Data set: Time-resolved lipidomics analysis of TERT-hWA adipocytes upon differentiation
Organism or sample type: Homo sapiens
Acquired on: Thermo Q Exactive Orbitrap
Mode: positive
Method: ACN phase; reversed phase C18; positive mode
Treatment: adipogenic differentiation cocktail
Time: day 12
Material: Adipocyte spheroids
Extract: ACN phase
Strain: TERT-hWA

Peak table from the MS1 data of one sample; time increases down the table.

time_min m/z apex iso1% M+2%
5.77 490.346 1.0e5 39 -
5.77 562.818 9.2e4 - -
5.77 391.264 8.8e4 - -
5.77 518.377 8.5e4 - -
5.77 392.266 5.1e4 - -
5.77 552.789 4.4e4 - -
5.77 262.253 3.3e4 - -
5.77 330.264 3.0e4 - -
5.82 461.364 1.5e5 - -
5.82 472.436 1.3e5 - -
5.82 444.405 1.1e5 - -
5.82 458.421 1.1e5 - -
5.82 373.140 5.4e4 - -
5.82 381.341 3.8e4 - -
5.82 337.235 3.7e4 - -
5.82 276.217 3.2e4 - -
5.82 298.311 3.0e4 - -
5.82 458.473 3.0e4 - -
5.82 313.236 2.9e4 - -
5.86 871.562 6.2e4 62 -
5.86 620.776 3.8e4 - -
5.86 844.795 3.2e4 - -
5.91 401.342 1.1e5 - -
5.91 427.283 5.3e4 - -
5.91 496.827 4.0e4 - -
5.91 271.227 3.7e4 - -
5.95 405.300 7.4e4 - -
5.95 318.228 6.0e4 - -
5.95 604.791 3.7e4 - -
5.95 378.322 3.3e4 - -
5.95 273.139 3.2e4 - -
5.95 504.322 3.2e4 - -
6.00 567.322 1.6e5 - -
6.00 561.427 8.4e4 - -
6.00 1103.624 5.1e4 - -
6.00 258.207 4.8e4 - -
6.00 583.296 4.7e4 - -
6.00 536.453 3.2e4 - -
6.04 519.361 1.5e5 36 -
6.04 776.808 4.3e4 - -
6.04 462.147 3.3e4 - -
6.04 523.315 3.2e4 - -
6.09 640.834 7.3e4 - -
6.09 698.792 6.2e4 - -
6.09 371.102 4.7e4 - -
6.09 702.537 3.5e4 - -
6.09 538.800 3.4e4 - -
6.09 506.211 3.1e4 - -
6.13 955.570 6.3e4 - -
6.13 568.325 5.7e4 - -
6.13 834.766 3.5e4 - -
6.13 418.810 3.3e4 - -
6.18 572.847 9.9e4 - -
6.18 478.411 6.7e4 - -
6.18 818.782 5.1e4 - -
6.18 385.874 3.7e4 - -
6.18 368.872 3.1e4 - -
6.18 489.877 2.7e4 - -
6.22 532.392 9.2e4 36 -
6.22 730.246 9.2e4 56 -
6.22 483.292 4.3e4 - -
6.27 962.636 1.5e5 68 -
6.27 967.592 1.2e5 61 -
6.27 522.312 8.1e4 - -
6.27 990.668 5.9e4 - -
6.27 547.412 4.4e4 - -
6.27 482.325 3.7e4 - -
6.27 434.385 2.9e4 - -
6.31 831.576 5.6e4 - -
6.31 376.342 3.9e4 - -
6.35 253.216 3.0e4 - -
6.40 640.537 8.8e4 - -
6.40 748.549 5.2e4 - -
6.40 766.779 4.7e4 - -
6.40 746.533 3.6e4 - -
6.40 290.160 3.1e4 - -
6.40 352.248 3.0e4 - -
6.40 369.189 3.0e4 - -
6.40 294.866 2.6e4 - -
6.44 832.579 3.8e4 - -
6.44 430.842 3.2e4 - -
6.49 820.780 3.3e4 - -
6.49 272.945 3.0e4 - -
6.53 596.510 8.2e4 - -
6.53 626.845 7.1e4 - -
6.53 327.382 2.8e4 - -
6.53 297.131 2.7e4 - -
6.58 317.886 3.4e4 - -
6.58 350.823 3.1e4 - -
6.58 326.254 2.7e4 - -
6.62 470.364 1.4e5 34 -
6.62 425.306 1.3e5 27 -
6.62 450.338 9.5e4 - -
6.62 323.147 2.7e4 - -
6.66 301.901 4.6e4 - -
6.66 399.348 3.3e4 - -
6.66 294.264 3.2e4 - -
6.66 529.400 2.8e4 - -
6.66 295.943 2.6e4 - -
6.71 552.484 8.4e4 - -
